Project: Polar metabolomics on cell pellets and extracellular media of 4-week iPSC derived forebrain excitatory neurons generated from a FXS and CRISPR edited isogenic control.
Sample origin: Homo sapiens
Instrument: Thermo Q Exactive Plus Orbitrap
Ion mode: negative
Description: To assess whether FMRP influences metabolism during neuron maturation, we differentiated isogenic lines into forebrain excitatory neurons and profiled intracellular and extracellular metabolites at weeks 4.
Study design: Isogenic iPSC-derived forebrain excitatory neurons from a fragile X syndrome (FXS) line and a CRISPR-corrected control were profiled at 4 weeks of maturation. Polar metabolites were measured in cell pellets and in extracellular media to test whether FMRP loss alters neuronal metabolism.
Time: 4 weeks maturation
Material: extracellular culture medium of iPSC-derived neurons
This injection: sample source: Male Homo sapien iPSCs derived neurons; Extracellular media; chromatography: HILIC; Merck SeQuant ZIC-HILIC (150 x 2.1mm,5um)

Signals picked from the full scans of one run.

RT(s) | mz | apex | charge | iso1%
325 | 226.110 | 1.5e5 | - | -
325 | 227.068 | 1.4e5 | - | -
325 | 72.992 | 1.4e5 | - | -
325 | 96.044 | 1.3e5 | - | -
325 | 250.085 | 1.2e5 | - | -
325 | 84.044 | 1.2e5 | - | -
325 | 221.068 | 1.1e5 | - | -
325 | 245.079 | 1.1e5 | - | -
325 | 228.089 | 4.2e5 | - | -
325 | 229.084 | 3.1e5 | - | -
325 | 230.104 | 3.1e5 | - | -
325 | 226.073 | 2.8e5 | - | -
325 | 244.083 | 1.9e5 | - | -
327 | 243.100 | 3.4e5 | - | -
327 | 252.100 | 2.7e5 | - | -
327 | 227.105 | 2.6e5 | - | -
327 | 241.084 | 2.6e5 | - | -
327 | 251.105 | 2.6e5 | - | -
327 | 224.094 | 2.2e5 | - | -
327 | 242.105 | 2.2e5 | - | -
327 | 223.073 | 1.9e5 | - | -
327 | 230.068 | 1.8e5 | - | -
327 | 269.081 | 1.7e5 | - | -
327 | 246.099 | 1.3e5 | - | -
327 | 231.088 | 1.1e5 | - | -
328 | 131.083 | 2.2e5 | - | -
328 | 239.140 | 1.1e5 | - | -
329 | 237.064 | 9.0e5 | - | -
329 | 237.052 | 5.0e5 | - | -
329 | 237.133 | 4.0e5 | - | -
329 | 79.953 | 1.9e5 | - | -
329 | 158.081 | 1.4e5 | - | -
329 | 267.073 | 1.2e5 | - | -
330 | 458.201 | 1.4e5 | - | -
331 | 237.115 | 1.1e6 | - | -
331 | 299.092 | 5.9e5 | - | -
331 | 448.180 | 2.6e5 | - | -
331 | 241.091 | 2.2e5 | - | -
331 | 155.009 | 1.9e5 | - | -
331 | 102.055 | 1.6e5 | - | -
331 | 236.976 | 6.7e5 | - | -
332 | 93.970 | 3.6e5 | - | -
334 | 130.082 | 1.1e6 | - | -
335 | 108.055 | 1.1e6 | - | -
335 | 127.050 | 7.3e5 | - | -
335 | 80.964 | 5.9e5 | - | -
335 | 112.039 | 4.9e5 | - | -
336 | 237.118 | 1.1e6 | - | -
336 | 237.068 | 9.0e5 | - | -
336 | 237.062 | 4.9e5 | - | -
336 | 165.074 | 2.4e5 | - | -
336 | 240.084 | 2.3e5 | - | -
337 | 236.971 | 7.9e5 | - | -
338 | 237.072 | 9.7e5 | - | -
338 | 131.083 | 7.2e5 | - | -
338 | 87.044 | 6.2e5 | - | -
338 | 237.129 | 5.1e5 | - | -
338 | 134.046 | 3.5e5 | - | -
339 | 240.099 | 4.3e5 | - | -
339 | 193.065 | 4.1e5 | - | -
339 | 137.103 | 4.0e5 | - | -
339 | 158.081 | 3.8e5 | - | -
339 | 97.045 | 2.2e5 | - | -
339 | 126.055 | 1.5e5 | - | -
341 | 116.071 | 7.5e5 | - | -
342 | 96.055 | 1.0e6 | - | -
342 | 117.019 | 1.0e6 | - | -
342 | 75.007 | 8.4e5 | - | -
342 | 100.039 | 8.4e5 | - | -
342 | 128.071 | 6.3e5 | - | -
342 | 236.977 | 3.0e5 | - | -
342 | 260.077 | 1.5e5 | - | -
342 | 237.139 | 1.2e5 | - | -
343 | 115.075 | 5.6e5 | - | -
345 | 468.203 | 8.8e5 | 1 | 22
345 | 203.071 | 1.9e5 | - | -
345 | 526.122 | 1.3e5 | 1 | 22
346 | 150.039 | 2.3e5 | - | -
346 | 142.065 | 2.2e5 | - | -
346 | 524.123 | 1.5e5 | - | -
346 | 154.057 | 1.4e5 | - | -
348 | 144.029 | 2.1e5 | - | -
348 | 281.249 | 1.6e5 | - | -
348 | 204.079 | 1.5e5 | - | -
348 | 159.092 | 1.2e5 | - | -
348 | 525.120 | 4.9e5 | - | -
349 | 163.062 | 9.4e5 | - | -
349 | 130.040 | 9.3e5 | - | -
349 | 108.019 | 7.6e5 | - | -
349 | 162.066 | 7.1e5 | - | -
349 | 149.046 | 7.0e5 | - | -
349 | 93.008 | 6.0e5 | - | -
349 | 125.035 | 5.8e5 | - | -
349 | 116.049 | 5.6e5 | - | -
349 | 114.018 | 5.6e5 | - | -
349 | 150.030 | 4.2e5 | - | -
349 | 139.050 | 3.6e5 | - | -
349 | 135.055 | 3.3e5 | - | -
349 | 165.077 | 3.2e5 | - | -
349 | 164.046 | 3.2e5 | - | -
349 | 164.082 | 3.0e5 | - | -
349 | 146.054 | 3.0e5 | - | -
349 | 174.067 | 2.9e5 | - | -
349 | 191.093 | 2.9e5 | - | -
349 | 94.029 | 2.8e5 | - | -
349 | 96.008 | 2.6e5 | - | -
349 | 140.045 | 2.6e5 | - | -
349 | 120.019 | 2.6e5 | - | -
349 | 176.046 | 2.4e5 | - | -
349 | 211.073 | 2.4e5 | - | -
349 | 97.003 | 2.3e5 | - | -
349 | 177.041 | 2.1e5 | - | -
349 | 499.167 | 2.1e5 | 1 | 25
349 | 419.043 | 1.9e5 | - | -
349 | 513.147 | 1.8e5 | 1 | 18
349 | 518.132 | 1.8e5 | - | -
349 | 72.008 | 1.7e5 | - | -
349 | 162.030 | 1.7e5 | - | -
349 | 118.004 | 1.6e5 | - | -
349 | 100.003 | 1.5e5 | - | -
349 | 157.076 | 1.5e5 | - | -
349 | 167.057 | 1.5e5 | - | -
349 | 218.104 | 1.4e5 | - | -
349 | 125.071 | 1.3e5 | - | -
349 | 514.126 | 1.2e5 | - | -
349 | 186.055 | 1.2e5 | - | -
349 | 187.073 | 1.1e5 | - | -
349 | 84.044 | 1.1e5 | - | -
349 | 243.100 | 2.4e5 | - | -
349 | 242.105 | 2.4e5 | - | -
349 | 229.084 | 2.2e5 | - | -
349 | 239.105 | 2.0e5 | - | -
349 | 224.094 | 1.8e5 | - | -
349 | 269.116 | 1.8e5 | - | -
349 | 252.100 | 1.8e5 | - | -
349 | 244.084 | 1.7e5 | - | -
349 | 282.111 | 1.5e5 | - | -
349 | 232.084 | 1.4e5 | - | -
349 | 246.100 | 1.4e5 | - | -
349 | 227.105 | 1.4e5 | - | -
349 | 258.100 | 1.4e5 | - | -
349 | 227.068 | 1.3e5 | - | -
349 | 222.078 | 1.1e5 | - | -
350 | 150.066 | 1.1e6 | - | -
350 | 110.035 | 8.2e5 | - | -
350 | 175.062 | 8.1e5 | - | -
350 | 138.066 | 6.7e5 | - | -
350 | 142.086 | 5.3e5 | 1 | 10
350 | 108.055 | 4.2e5 | - | -
350 | 134.071 | 4.1e5 | - | -
350 | 96.055 | 3.7e5 | - | -
350 | 152.046 | 3.4e5 | - | -
350 | 138.030 | 2.9e5 | - | -
350 | 123.019 | 2.9e5 | - | -
350 | 166.061 | 2.7e5 | - | -
350 | 135.030 | 2.7e5 | - | -
350 | 127.050 | 2.6e5 | - | -
350 | 126.019 | 2.6e5 | - | -
350 | 98.035 | 2.4e5 | - | -
350 | 135.067 | 2.3e5 | - | -
350 | 117.019 | 2.2e5 | - | -
350 | 132.019 | 1.8e5 | - | -
350 | 137.046 | 1.8e5 | - | -
350 | 79.029 | 1.5e5 | - | -
350 | 94.040 | 1.4e5 | - | -
350 | 141.066 | 1.2e5 | - | -
350 | 180.077 | 1.1e5 | - | -
352 | 463.164 | 5.7e5 | 1 | 23
352 | 176.002 | 5.2e5 | - | -
352 | 458.201 | 2.3e5 | - | -
352 | 124.990 | 2.0e5 | - | -
352 | 375.135 | 1.8e5 | - | -
352 | 184.097 | 1.1e5 | - | -
353 | 144.044 | 5.2e5 | - | -
353 | 158.060 | 4.8e5 | - | -
353 | 429.155 | 2.4e5 | 1 | 37
353 | 489.035 | 2.4e5 | 1 | 24
353 | 96.044 | 1.2e5 | - | -
355 | 137.035 | 1.1e6 | - | -
355 | 186.078 | 1.0e6 | - | -
355 | 147.067 | 1.0e6 | - | -
355 | 198.078 | 7.7e5 | - | -
355 | 144.056 | 7.5e5 | - | -
355 | 172.062 | 7.4e5 | - | -
355 | 90.008 | 6.9e5 | - | -
355 | 189.078 | 6.4e5 | - | -
355 | 202.073 | 6.3e5 | - | -
355 | 187.062 | 6.3e5 | - | -
355 | 146.071 | 6.3e5 | - | -
355 | 133.040 | 5.8e5 | - | -
355 | 213.089 | 5.7e5 | - | -
355 | 177.077 | 5.7e5 | - | -
355 | 173.082 | 5.5e5 | - | -
355 | 160.051 | 5.4e5 | - | -
355 | 210.078 | 5.3e5 | - | -
355 | 146.035 | 5.2e5 | - | -
355 | 173.046 | 5.2e5 | - | -
355 | 216.089 | 4.8e5 | - | -
355 | 225.089 | 4.7e5 | 1 | 15
355 | 119.024 | 4.7e5 | - | -
355 | 201.078 | 4.6e5 | - | -
355 | 184.062 | 4.6e5 | - | -
355 | 190.073 | 4.6e5 | - | -
355 | 183.067 | 4.6e5 | - | -
355 | 214.073 | 4.5e5 | - | -
355 | 158.046 | 4.0e5 | - | -
355 | 200.094 | 3.9e5 | - | -
355 | 116.024 | 3.9e5 | - | -
355 | 119.060 | 3.8e5 | - | -
355 | 228.089 | 3.8e5 | - | -
355 | 185.082 | 3.8e5 | - | -
355 | 212.094 | 3.5e5 | - | -
355 | 89.013 | 3.3e5 | - | -
355 | 156.056 | 3.1e5 | - | -
355 | 158.071 | 3.1e5 | - | -
355 | 161.082 | 3.0e5 | - | -
355 | 108.038 | 3.0e5 | - | -
355 | 188.057 | 2.8e5 | - | -
355 | 147.030 | 2.7e5 | - | -
355 | 174.078 | 2.7e5 | - | -
355 | 178.061 | 2.7e5 | - | -
355 | 117.019 | 2.6e5 | - | -
355 | 200.057 | 2.6e5 | - | -
355 | 155.035 | 2.6e5 | - | -
355 | 158.035 | 2.6e5 | - | -
355 | 142.040 | 2.5e5 | - | -
355 | 241.084 | 2.5e5 | - | -
355 | 255.100 | 2.4e5 | - | -
355 | 162.078 | 2.4e5 | - | -
355 | 239.105 | 2.3e5 | - | -
355 | 182.046 | 2.3e5 | - | -
355 | 169.051 | 2.2e5 | - | -
355 | 185.046 | 2.2e5 | - | -
355 | 229.084 | 2.2e5 | - | -
355 | 199.062 | 2.1e5 | - | -
355 | 213.078 | 2.1e5 | - | -
355 | 243.100 | 2.1e5 | - | -
355 | 226.073 | 2.0e5 | - | -
355 | 188.093 | 2.0e5 | - | -
355 | 159.030 | 2.0e5 | - | -
355 | 224.094 | 2.0e5 | - | -
355 | 251.105 | 2.0e5 | - | -
355 | 223.073 | 2.0e5 | - | -
355 | 176.082 | 1.9e5 | - | -
355 | 230.068 | 1.8e5 | - | -
355 | 199.073 | 1.8e5 | - | -
355 | 266.116 | 1.8e5 | - | -
355 | 267.100 | 1.8e5 | - | -
355 | 257.116 | 1.7e5 | - | -
355 | 205.073 | 1.7e5 | - | -
355 | 215.093 | 1.7e5 | - | -
355 | 264.101 | 1.6e5 | - | -
355 | 189.040 | 1.6e5 | - | -
355 | 151.061 | 1.6e5 | - | -
355 | 149.035 | 1.6e5 | - | -
355 | 95.060 | 1.5e5 | - | -
355 | 117.045 | 1.5e5 | - | -
355 | 253.121 | 1.4e5 | - | -
355 | 249.089 | 1.4e5 | - | -
355 | 149.071 | 1.4e5 | - | -
355 | 190.062 | 1.4e5 | - | -
355 | 147.055 | 1.4e5 | - | -
355 | 217.073 | 1.3e5 | - | -
355 | 278.116 | 1.3e5 | - | -
355 | 226.110 | 1.3e5 | - | -
355 | 207.088 | 1.3e5 | - | -
355 | 115.029 | 1.3e5 | - | -
355 | 231.100 | 1.2e5 | - | -
355 | 220.084 | 1.2e5 | - | -
355 | 259.095 | 1.2e5 | - | -
356 | 225.064 | 4.2e5 | - | -
356 | 93.045 | 4.0e5 | - | -
356 | 119.034 | 3.7e5 | - | -
356 | 377.048 | 1.1e5 | - | -
358 | 322.069 | 1.6e5 | 1 | 6
358 | 265.057 | 1.1e5 | - | -
359 | 305.032 | 2.8e5 | 1 | 9
360 | 242.078 | 2.8e5 | 1 | 9
360 | 116.927 | 1.4e5 | - | -
362 | 161.008 | 3.3e5 | - | -
362 | 99.007 | 3.0e5 | - | -
365 | 106.980 | 2.5e5 | - | -
368 | 243.062 | 8.0e5 | - | -
368 | 263.077 | 2.4e5 | 1 | 12
369 | 252.085 | 1.3e5 | - | -
371 | 389.125 | 2.9e5 | 1 | 17
371 | 215.067 | 1.8e5 | - | -
373 | 166.053 | 9.6e5 | - | -
373 | 162.959 | 2.3e5 | - | -
373 | 171.040 | 1.2e5 | - | -
375 | 191.019 | 2.8e5 | - | -
375 | 173.007 | 1.7e5 | - | -
375 | 154.086 | 1.6e5 | - | -
376 | 82.040 | 4.0e5 | - | -
376 | 129.018 | 2.9e5 | - | -
376 | 96.976 | 2.4e5 | - | -
376 | 152.022 | 1.8e5 | - | -
378 | 217.072 | 1.3e5 | - | -
378 | 130.091 | 1.1e5 | - | -
381 | 117.068 | 4.4e5 | - | -
381 | 210.078 | 2.9e5 | - | -
381 | 116.065 | 2.6e5 | - | -
381 | 221.154 | 1.9e5 | - | -
381 | 228.089 | 1.7e5 | - | -
381 | 188.057 | 1.5e5 | - | -
381 | 242.104 | 1.4e5 | - | -
381 | 262.029 | 1.4e5 | - | -
381 | 135.030 | 1.4e5 | - | -
381 | 176.046 | 1.1e5 | - | -
382 | 83.024 | 1.1e6 | - | -
382 | 136.051 | 5.1e5 | - | -
382 | 255.133 | 3.4e5 | - | -
382 | 235.121 | 2.8e5 | - | -
382 | 173.046 | 2.6e5 | - | -
382 | 213.089 | 2.2e5 | - | -
382 | 214.073 | 2.1e5 | - | -
382 | 212.094 | 2.0e5 | - | -
382 | 156.063 | 1.8e5 | - | -
382 | 203.093 | 1.2e5 | - | -
382 | 403.103 | 1.2e5 | - | -
382 | 146.054 | 1.1e5 | - | -
382 | 211.073 | 1.1e5 | - | -
383 | 131.090 | 1.1e6 | - | -
383 | 121.028 | 4.0e5 | - | -
383 | 208.934 | 2.0e5 | - | -
383 | 225.089 | 1.8e5 | - | -
383 | 290.037 | 1.6e5 | - | -
385 | 117.068 | 6.0e5 | - | -
385 | 121.087 | 2.8e5 | - | -
385 | 339.200 | 2.0e5 | - | -
386 | 116.075 | 9.0e5 | - | -
386 | 116.112 | 2.5e5 | - | -
386 | 116.083 | 2.0e5 | - | -
386 | 187.097 | 1.9e5 | - | -
388 | 220.082 | 7.3e5 | - | -
388 | 253.117 | 1.1e5 | - | -
391 | 166.053 | 9.4e5 | - | -
391 | 134.972 | 1.2e5 | - | -
392 | 328.102 | 2.7e5 | 1 | 16
392 | 260.013 | 1.3e5 | - | -
392 | 251.101 | 2.4e5 | - | -
393 | 362.086 | 2.7e5 | - | -
393 | 288.022 | 2.5e5 | - | -
393 | 154.048 | 1.7e5 | - | -
393 | 132.029 | 1.7e5 | - | -
393 | 291.094 | 1.3e5 | 1 | 9
395 | 91.029 | 7.4e5 | - | -
395 | 114.049 | 5.8e5 | - | -
395 | 325.185 | 4.3e5 | - | -
395 | 114.045 | 2.1e5 | - | -
395 | 140.985 | 1.8e5 | - | -
395 | 93.008 | 1.3e5 | - | -
395 | 170.081 | 1.2e5 | - | -
395 | 108.038 | 1.1e5 | - | -
395 | 164.046 | 1.1e5 | - | -
396 | 293.176 | 9.0e5 | 1 | 23
396 | 169.097 | 4.3e5 | - | -
396 | 96.976 | 3.5e5 | - | -
396 | 128.009 | 3.4e5 | - | -
396 | 265.148 | 2.6e5 | - | -
396 | 174.954 | 1.7e5 | - | -
396 | 244.119 | 1.4e5 | - | -
396 | 213.089 | 1.3e5 | - | -
396 | 136.990 | 1.3e5 | - | -
396 | 172.046 | 1.2e5 | - | -
396 | 210.044 | 1.2e5 | - | -
396 | 246.044 | 1.1e5 | - | -
397 | 237.124 | 9.0e5 | - | -
398 | 95.979 | 4.8e5 | - | -
398 | 168.033 | 4.4e5 | - | -
398 | 317.112 | 2.1e5 | 1 | 10
398 | 152.001 | 1.6e5 | - | -
398 | 239.140 | 1.5e5 | - | -
398 | 103.998 | 1.3e5 | - | -
398 | 339.094 | 1.3e5 | - | -
398 | 236.105 | 1.2e5 | 1 | 11
398 | 77.968 | 1.2e5 | - | -
399 | 179.055 | 5.8e5 | - | -
399 | 119.072 | 2.5e5 | - | -
399 | 135.011 | 1.5e5 | - | -
399 | 238.128 | 1.3e5 | - | -
401 | 93.033 | 5.4e5 | - | -
401 | 311.169 | 4.8e5 | 1 | 22
401 | 139.006 | 1.4e5 | - | -
401 | 208.993 | 1.2e5 | - | -
402 | 405.105 | 4.6e5 | - | -
402 | 389.143 | 1.9e5 | - | -
402 | 297.153 | 1.9e5 | 1 | 24
402 | 385.129 | 1.3e5 | - | -
402 | 238.025 | 1.1e5 | - | -
402 | 400.100 | 1.1e5 | - | -
403 | 90.008 | 1.1e6 | - | -
403 | 121.040 | 1.1e6 | - | -
403 | 111.055 | 9.5e5 | - | -
403 | 125.035 | 9.5e5 | - | -
403 | 138.066 | 9.3e5 | - | -
403 | 162.066 | 9.0e5 | - | -
403 | 189.077 | 8.5e5 | - | -
403 | 137.035 | 8.2e5 | - | -
403 | 149.045 | 8.1e5 | - | -
